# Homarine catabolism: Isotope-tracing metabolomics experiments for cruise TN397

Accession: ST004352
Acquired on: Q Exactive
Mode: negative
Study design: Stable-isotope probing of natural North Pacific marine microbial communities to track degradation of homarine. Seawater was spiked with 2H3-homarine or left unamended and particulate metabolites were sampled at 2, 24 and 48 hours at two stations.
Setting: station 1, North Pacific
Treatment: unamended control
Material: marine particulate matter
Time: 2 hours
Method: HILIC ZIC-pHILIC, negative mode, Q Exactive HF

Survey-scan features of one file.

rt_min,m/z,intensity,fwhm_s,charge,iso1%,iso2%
19.61,135.944,3.0e5,147,-,-,-
19.61,174.078,4.4e4,27,-,-,-
19.63,129.091,1.2e5,108,-,-,-
19.63,183.067,5.5e4,15,-,-,-
19.63,203.093,5.5e4,14,-,-,-
19.63,117.020,5.4e4,15,-,-,-
19.63,196.062,5.0e4,12,-,-,-
19.63,174.067,5.0e4,10,-,-,-
19.63,143.035,4.7e4,15,-,-,-
19.63,205.073,4.5e4,45,-,-,-
19.64,131.035,3.5e5,13,-,-,-
19.64,256.947,6.3e4,18,-,-,-
19.64,143.070,5.3e4,10,-,-,-
19.64,207.953,4.5e4,82,-,-,-
19.66,136.939,1.1e5,7,-,-,-
19.66,162.078,5.4e4,17,-,-,-
19.66,147.030,5.2e4,11,-,-,-
19.66,200.094,5.0e4,8,-,-,-
19.66,118.004,4.2e4,6,-,-,-
19.68,137.940,1.4e5,80,-,-,-
19.68,95.060,4.6e4,52,-,-,-
19.69,214.081,7.9e4,42,-,-,-
19.69,118.941,5.1e4,16,-,-,-
19.69,96.019,4.5e4,6,-,-,-
19.71,87.044,3.4e5,155,-,-,-
19.71,115.029,5.6e4,15,-,-,-
19.72,138.066,1.7e5,17,-,-,-
19.72,61.027,9.4e4,26,-,-,-
19.72,94.004,8.7e4,6,-,-,-
19.72,68.024,4.8e4,9,-,-,-
19.74,159.067,2.3e5,17,-,-,-
19.74,178.062,6.2e4,16,-,-,-
19.74,185.083,4.8e4,14,-,-,-
19.74,210.078,4.7e4,18,-,-,-
19.75,228.089,5.8e4,11,-,-,-
19.77,61.001,5.2e5,52,-,-,-
19.78,158.035,5.1e4,13,-,-,-
19.80,211.912,5.3e4,13,-,-,-
19.83,76.987,2.7e5,7,-,-,-
19.83,108.019,2.3e5,5,-,-,-
19.83,213.074,7.6e4,12,-,-,-
19.83,102.988,5.1e4,21,-,-,-
19.89,132.983,4.6e5,149,-,-,-
19.89,173.104,6.5e4,20,-,-,-
19.94,61.043,4.6e4,7,-,-,-
19.94,103.039,4.2e4,13,-,-,-
19.96,192.972,8.3e4,25,-,-,-
19.97,61.017,4.4e5,7,-,-,-
19.99,61.998,9.0e4,11,-,-,-
19.99,61.027,7.5e4,26,-,-,-
19.99,164.939,4.4e4,85,-,-,-
20.00,76.987,4.0e5,6,-,-,-
20.00,96.019,4.6e4,17,-,-,-
20.02,61.115,2.1e5,9,-,-,-
20.03,61.002,1.2e5,9,-,-,-
20.03,165.077,5.7e4,9,-,-,-
20.05,157.011,5.5e4,38,-,-,-
20.06,205.160,4.9e4,47,-,-,-
20.08,158.016,4.4e4,17,-,-,-
20.11,149.054,5.1e4,17,-,-,-
20.11,115.005,4.7e4,5,-,-,-
20.13,136.051,5.4e5,5,-,-,-
20.13,145.051,5.2e5,5,1,8,-
20.13,120.056,5.1e5,5,-,-,-
20.13,134.035,4.7e5,4,-,-,-
20.13,105.045,4.2e5,6,-,-,-
20.13,66.009,3.7e5,7,-,-,-
20.13,107.024,3.5e5,5,-,-,-
20.13,131.035,3.3e5,7,-,-,-
20.13,118.040,3.2e5,5,-,-,-
20.13,93.008,3.2e5,7,-,-,-
20.13,110.035,3.2e5,6,-,-,-
20.13,163.062,3.1e5,5,-,-,-
20.13,121.051,3.0e5,5,-,-,-
20.13,108.019,3.0e5,5,-,-,-
20.13,90.009,3.0e5,5,-,-,-
20.13,130.040,3.0e5,5,-,-,-
20.13,133.051,3.0e5,7,-,-,-
20.13,76.987,2.9e5,8,-,-,-
20.13,159.067,2.3e5,5,-,-,-
20.13,171.067,2.3e5,4,-,-,-
20.13,121.040,2.2e5,6,-,-,-
20.13,157.051,2.2e5,13,-,-,-
20.13,65.997,2.1e5,7,-,-,-
20.13,175.062,1.9e5,7,-,-,-
20.13,162.067,1.9e5,5,-,-,-
20.13,69.008,1.8e5,5,-,-,-
20.13,138.066,1.6e5,7,-,-,-
20.13,113.035,1.6e5,6,-,-,-
20.13,116.024,1.5e5,5,-,-,-
20.13,186.078,1.4e5,6,-,-,-
20.13,187.062,1.4e5,6,-,-,-
20.13,161.046,1.3e5,5,-,-,-
20.13,119.024,1.3e5,8,-,-,-
20.13,152.046,1.3e5,6,-,-,-
20.13,110.043,1.2e5,7,-,-,-
20.13,146.072,1.2e5,6,-,-,-
20.13,172.062,1.1e5,6,-,-,-
20.13,146.035,1.0e5,6,-,-,-
20.13,198.078,1.0e5,6,-,-,-
20.13,94.004,9.4e4,8,-,-,-
20.13,165.078,7.1e4,4,-,-,-
20.13,151.062,6.9e4,11,-,-,-
20.13,174.067,6.3e4,22,-,-,-
20.13,210.078,6.1e4,9,-,-,-
20.13,160.062,5.9e4,14,-,-,-
20.13,178.062,5.9e4,4,-,-,-
20.13,61.005,5.3e4,11,-,-,-
20.13,162.078,5.0e4,17,-,-,-
20.13,185.083,4.5e4,9,-,-,-
20.13,147.030,4.4e4,16,-,-,-
20.14,61.037,5.9e4,6,-,-,-
20.23,61.027,7.2e4,7,-,-,-
20.24,61.009,6.1e4,10,-,-,-
20.26,115.029,4.7e4,26,-,-,-
20.29,61.017,5.2e5,9,-,-,-
20.29,118.040,2.6e5,5,-,-,-
20.29,96.044,4.9e4,19,-,-,-
20.29,188.954,4.8e4,32,-,-,-
20.30,61.036,9.8e4,19,-,-,-
20.30,142.040,6.2e4,33,-,-,-
20.30,117.091,4.6e4,16,-,-,-
20.32,207.953,4.8e4,22,-,-,-
20.35,61.004,7.9e4,22,-,-,-
20.38,61.002,2.0e5,12,-,-,-
20.38,141.030,4.5e4,8,-,-,-
20.40,110.035,4.1e5,20,-,-,-
20.40,65.997,3.4e5,7,-,-,-
20.40,125.035,2.5e5,20,-,-,-
20.40,67.029,1.9e5,27,-,-,-
20.40,162.078,5.7e4,19,-,-,-
20.40,137.054,5.4e4,20,-,-,-
20.40,180.077,5.2e4,19,-,-,-
20.40,200.057,4.2e4,7,-,-,-
20.41,131.035,4.0e5,10,-,-,-
20.41,90.009,3.2e5,16,-,-,-
20.41,159.067,2.5e5,11,-,-,-
20.41,157.051,2.3e5,11,-,-,-
20.41,175.062,2.2e5,16,-,-,-
20.41,94.029,1.3e5,24,-,-,-
20.41,146.072,1.0e5,10,-,-,-
20.41,120.019,8.4e4,20,-,-,-
20.41,115.014,6.3e4,41,-,-,-
20.41,147.030,5.9e4,18,-,-,-
20.41,143.035,5.3e4,21,-,-,-
20.41,61.009,5.2e4,15,-,-,-
20.41,164.082,4.9e4,51,-,-,-
20.41,135.019,4.8e4,18,-,-,-
20.41,95.060,4.7e4,10,-,-,-
20.41,135.038,4.1e4,7,-,-,-
20.43,117.020,1.2e5,13,-,-,-
20.43,156.056,5.9e4,17,-,-,-
20.43,93.045,5.4e4,14,-,-,-
20.43,112.003,5.3e4,8,-,-,-
20.43,155.036,5.0e4,13,-,-,-
20.46,204.089,4.8e4,11,-,-,-
20.48,61.017,4.4e5,5,-,-,-
20.48,98.966,4.1e5,22,-,-,-
20.48,189.078,1.3e5,20,-,-,-
20.48,140.046,1.2e5,16,-,-,-
20.48,165.078,8.9e4,13,-,-,-
20.48,191.057,7.6e4,7,-,-,-
20.48,61.027,6.6e4,14,-,-,-
20.49,95.024,5.5e5,15,-,-,-
20.49,134.035,5.2e5,10,-,-,-
20.49,107.024,4.9e5,5,-,-,-
20.49,120.056,4.3e5,17,1,11,-
20.49,121.051,4.2e5,11,-,-,-
20.49,163.062,4.1e5,16,-,-,-
20.49,124.051,4.1e5,17,-,-,-
20.49,97.040,4.0e5,36,-,-,-
20.49,108.019,3.9e5,10,-,-,-
20.49,93.008,3.8e5,16,-,-,-
20.49,130.040,3.5e5,10,-,-,-
20.49,133.051,3.2e5,16,-,-,-
20.49,150.066,3.1e5,15,-,-,-
20.49,69.008,2.5e5,14,-,-,-
20.49,84.019,2.3e5,4,-,-,-
20.49,111.019,2.2e5,15,-,-,-
20.49,149.046,2.2e5,11,-,-,-
20.49,171.067,2.2e5,11,-,-,-
20.49,138.066,2.1e5,15,-,-,-
20.49,147.067,1.9e5,21,-,-,-
20.49,116.024,1.9e5,8,-,-,-
20.49,137.035,1.7e5,21,-,-,-
20.49,73.016,1.6e5,5,-,-,-
20.49,166.062,1.6e5,11,-,-,-
20.49,119.024,1.6e5,19,-,-,-
20.49,146.035,1.5e5,8,-,-,-
20.49,89.013,1.5e5,13,-,-,-
20.49,96.008,1.5e5,9,-,-,-
20.49,144.056,1.4e5,4,-,-,-
20.49,152.046,1.4e5,14,-,-,-
20.49,177.078,1.4e5,16,-,-,-
20.49,139.050,1.4e5,11,-,-,-
20.49,133.040,1.4e5,11,-,-,-
20.49,98.035,1.3e5,5,-,-,-
20.49,104.024,1.3e5,10,-,-,-
20.49,173.046,1.3e5,5,-,-,-
20.49,94.004,1.2e5,14,-,-,-
20.49,135.030,1.2e5,4,-,-,-
20.49,164.046,1.2e5,16,-,-,-
20.49,202.073,1.1e5,10,-,-,-
20.49,72.992,1.0e5,10,-,-,-
20.49,150.030,1.0e5,8,-,-,-
20.49,135.067,9.6e4,18,-,-,-
20.49,123.019,9.5e4,16,-,-,-
20.49,178.062,9.1e4,13,-,-,-
20.49,126.030,9.0e4,14,-,-,-
20.49,190.073,9.0e4,5,-,-,-
20.49,160.062,8.9e4,10,-,-,-
20.49,198.078,8.8e4,14,-,-,-
20.49,127.050,8.8e4,16,-,-,-
20.49,154.061,8.2e4,13,-,-,-
20.49,174.067,7.7e4,24,-,-,-
20.49,94.040,7.6e4,21,-,-,-
20.49,179.057,7.5e4,14,-,-,-
20.49,159.030,7.4e4,12,-,-,-
20.49,151.051,7.3e4,24,-,-,-
20.49,116.034,7.1e4,41,-,-,-
20.49,183.067,6.5e4,19,-,-,-
20.49,79.029,6.5e4,17,-,-,-
20.49,205.073,6.5e4,12,-,-,-
20.49,85.003,6.4e4,21,-,-,-
20.49,158.046,6.1e4,19,-,-,-
20.49,115.050,5.4e4,30,-,-,-
20.49,193.073,5.2e4,16,-,-,-
20.49,191.093,5.2e4,12,-,-,-
20.49,177.041,5.1e4,7,-,-,-
20.49,176.046,5.0e4,31,-,-,-
20.49,169.051,4.8e4,8,-,-,-
20.49,126.019,4.4e4,11,-,-,-
20.49,215.010,4.3e4,18,-,-,-
20.51,76.003,1.5e5,19,-,-,-
20.51,137.046,7.0e4,9,-,-,-
20.51,149.035,5.1e4,23,-,-,-
20.51,168.041,4.4e4,8,-,-,-
20.52,61.037,6.1e4,8,-,-,-
20.52,199.170,4.6e4,105,-,-,-
20.54,203.094,6.0e4,12,-,-,-
20.55,105.045,4.6e5,21,-,-,-
20.55,118.040,3.0e5,5,-,-,-
20.55,121.040,2.7e5,16,-,-,-
20.55,162.067,1.9e5,5,-,-,-
20.55,110.043,1.4e5,4,-,-,-
20.55,96.056,1.3e5,5,-,-,-
20.55,186.078,1.3e5,14,-,-,-
20.55,135.055,1.1e5,5,-,-,-
20.55,188.057,6.8e4,10,-,-,-
20.55,185.083,6.2e4,20,-,-,-
20.55,201.078,6.1e4,23,-,-,-
20.55,157.011,5.3e4,49,-,-,-
20.55,225.089,4.9e4,17,-,-,-
20.55,158.035,4.9e4,23,-,-,-
20.57,216.089,7.8e4,16,-,-,-
20.57,108.044,5.5e4,12,-,-,-
20.57,196.063,4.6e4,17,-,-,-
20.57,162.030,4.5e4,20,-,-,-
20.59,61.017,4.1e5,7,-,-,-
20.60,136.939,2.1e5,5,-,-,-
20.60,61.115,2.0e5,9,-,-,-
20.60,98.955,2.0e5,6,-,-,-
20.60,78.918,9.0e4,19,-,-,-
20.63,61.996,4.3e5,24,-,-,-
20.65,214.081,7.0e4,13,-,-,-
20.68,102.988,4.4e4,49,-,-,-
20.69,149.962,5.4e4,49,-,-,-
20.73,272.925,4.9e4,30,-,-,-
20.78,73.028,2.5e5,322,-,-,-
20.81,122.035,5.0e5,17,-,-,-
20.81,118.040,3.7e5,9,-,-,-
20.81,107.043,3.5e5,10,-,-,-
20.81,90.009,3.3e5,19,-,-,-
20.81,147.067,2.2e5,10,-,-,-
20.81,89.013,1.7e5,9,-,-,-
20.81,146.072,1.6e5,4,-,-,-
20.81,186.078,1.3e5,7,-,-,-
20.81,166.062,1.3e5,4,-,-,-
20.81,172.062,1.1e5,10,-,-,-
20.81,142.040,7.1e4,13,-,-,-
20.81,158.035,6.7e4,9,-,-,-
20.81,162.078,6.5e4,13,-,-,-
20.81,108.039,6.5e4,23,-,-,-
20.81,205.073,6.4e4,13,-,-,-
20.81,61.037,6.4e4,23,-,-,-
20.81,161.083,5.6e4,9,-,-,-
20.81,158.072,5.1e4,5,-,-,-
20.81,61.043,5.0e4,19,-,-,-
20.81,153.030,4.7e4,10,-,-,-
20.81,96.044,4.6e4,13,-,-,-
20.82,61.996,4.9e5,21,-,-,-
20.82,61.009,1.3e5,27,-,-,-
20.82,61.027,1.0e5,9,-,-,-
20.82,214.080,8.5e4,33,-,-,-
20.82,117.045,5.0e4,21,-,-,-
20.82,117.091,4.7e4,45,-,-,-
20.82,165.078,4.7e4,18,-,-,-
20.84,96.019,4.2e4,8,-,-,-
20.85,61.002,2.6e5,5,-,-,-
20.85,61.027,7.7e4,26,-,-,-
20.85,228.070,5.9e4,34,-,-,-
20.85,149.054,4.2e4,19,-,-,-
20.87,138.030,9.2e4,25,-,-,-
20.87,82.960,5.1e4,6,-,-,-
20.87,95.060,4.6e4,9,-,-,-
20.88,76.990,3.6e5,230,-,-,-
20.88,85.003,5.5e4,13,-,-,-
20.88,174.078,5.1e4,23,-,-,-
20.88,118.004,4.6e4,12,-,-,-
20.90,61.017,4.4e5,8,-,-,-
20.90,68.024,5.2e4,10,-,-,-
20.91,61.115,2.2e5,22,-,-,-
20.91,61.005,6.4e4,24,-,-,-
20.91,173.977,4.2e4,8,-,-,-
20.93,116.079,4.8e4,40,-,-,-
20.93,215.010,4.4e4,55,-,-,-
20.98,82.040,5.0e5,49,-,-,-
20.98,76.987,4.8e5,4,-,-,-
20.98,122.035,4.4e5,8,-,-,-
20.98,186.078,9.3e4,10,-,-,-
20.98,119.035,5.5e4,17,-,-,-
20.98,193.073,5.1e4,13,-,-,-
20.98,161.083,4.9e4,7,-,-,-
20.98,183.067,4.5e4,4,-,-,-
21.01,87.044,3.4e5,296,-,-,-
21.01,129.091,1.2e5,164,-,-,-
21.03,133.984,1.5e5,232,-,-,-
21.06,100.985,1.2e5,85,-,-,-
21.12,61.002,1.7e5,11,-,-,-
21.14,82.960,5.2e4,22,-,-,-
21.15,108.019,2.1e5,10,-,-,-
21.15,104.024,7.4e4,15,-,-,-
21.15,272.924,5.3e4,16,-,-,-
21.15,185.083,5.2e4,12,-,-,-
21.15,116.034,4.9e4,7,-,-,-
21.15,154.061,4.4e4,10,-,-,-
21.20,172.007,4.4e4,13,-,-,-
21.26,122.035,3.2e5,9,-,-,-
21.32,61.017,3.5e5,4,-,-,-
21.32,211.912,4.2e4,17,-,-,-
21.34,76.987,3.7e5,7,-,-,-
21.34,61.998,1.0e5,52,-,-,-
21.34,61.027,7.0e4,17,-,-,-
21.37,116.928,1.4e5,30,-,-,-
21.37,61.009,1.3e5,10,-,-,-
21.39,115.039,1.6e5,332,-,-,-
21.39,61.036,9.0e4,20,-,-,-
21.39,214.080,7.2e4,35,-,-,-
21.40,76.990,2.9e5,8,-,-,-
21.42,122.035,3.1e5,6,-,-,-
21.42,103.039,4.6e4,29,-,-,-
21.42,172.007,4.6e4,23,-,-,-
21.42,135.067,4.2e4,14,-,-,-
21.46,132.019,5.2e4,17,-,-,-
21.46,207.953,4.8e4,38,-,-,-
21.46,165.077,4.3e4,9,-,-,-
21.48,66.009,2.7e5,5,-,-,-
21.48,163.062,2.6e5,31,-,-,-
21.48,107.024,2.5e5,24,-,-,-
21.48,65.997,2.0e5,7,-,-,-
21.48,111.019,1.6e5,22,-,-,-
21.48,125.035,1.6e5,7,-,-,-
21.48,69.008,1.5e5,8,-,-,-
21.48,94.004,1.1e5,5,-,-,-
21.48,76.003,9.9e4,12,-,-,-
21.48,84.019,9.4e4,33,-,-,-
21.48,152.046,9.1e4,16,-,-,-
21.48,84.027,7.2e4,7,-,-,-
21.48,104.024,6.5e4,7,-,-,-
21.48,115.050,5.9e4,7,-,-,-
21.48,154.061,4.9e4,12,-,-,-
21.48,188.954,4.9e4,104,-,-,-
21.48,161.083,4.3e4,26,-,-,-
21.49,76.987,4.9e5,5,-,-,-
21.49,112.998,1.2e5,127,-,-,-
21.49,134.071,9.0e4,7,-,-,-
21.49,79.029,4.6e4,16,-,-,-
21.56,119.024,1.4e5,11,-,-,-
21.56,139.050,9.6e4,34,-,-,-
21.56,216.089,5.6e4,23,-,-,-
21.57,122.035,4.0e5,7,-,-,-
21.57,93.008,2.7e5,8,-,-,-
21.57,90.009,2.6e5,8,-,-,-
21.57,130.040,2.4e5,15,-,-,-
21.57,121.040,2.0e5,17,-,-,-
21.57,133.059,5.7e4,23,-,-,-
21.57,108.039,5.7e4,25,-,-,-
21.60,61.036,7.4e4,15,-,-,-
21.60,214.081,6.7e4,16,-,-,-
21.60,193.073,6.1e4,28,-,-,-
21.62,145.051,4.0e5,15,-,-,-
21.62,107.043,2.4e5,11,-,-,-
21.62,118.040,2.3e5,8,-,-,-
21.62,108.019,1.9e5,17,-,-,-
21.62,171.067,1.8e5,19,-,-,-
21.62,120.019,1.2e5,5,-,-,-
21.62,144.056,1.2e5,6,-,-,-
21.62,117.020,6.3e4,8,-,-,-
21.62,135.030,5.5e4,31,-,-,-
21.62,147.030,5.1e4,7,-,-,-
